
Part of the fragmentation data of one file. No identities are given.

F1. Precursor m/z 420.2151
pk 190.084 323 / pk 202.085 470 / pk 270.102 389 / pk 273.088 479 /
pk 298.096 378 / pk 302.115 304 / pk 304.131 384 / pk 314.119 306 /
pk 315.099 947 / pk 315.127 380 / pk 316.133 1000 / pk 317.106 805 /
pk 318.146 387 / pk 328.133 381 / pk 329.109 459 / pk 329.150 329 /
pk 330.114 518 / pk 330.146 335
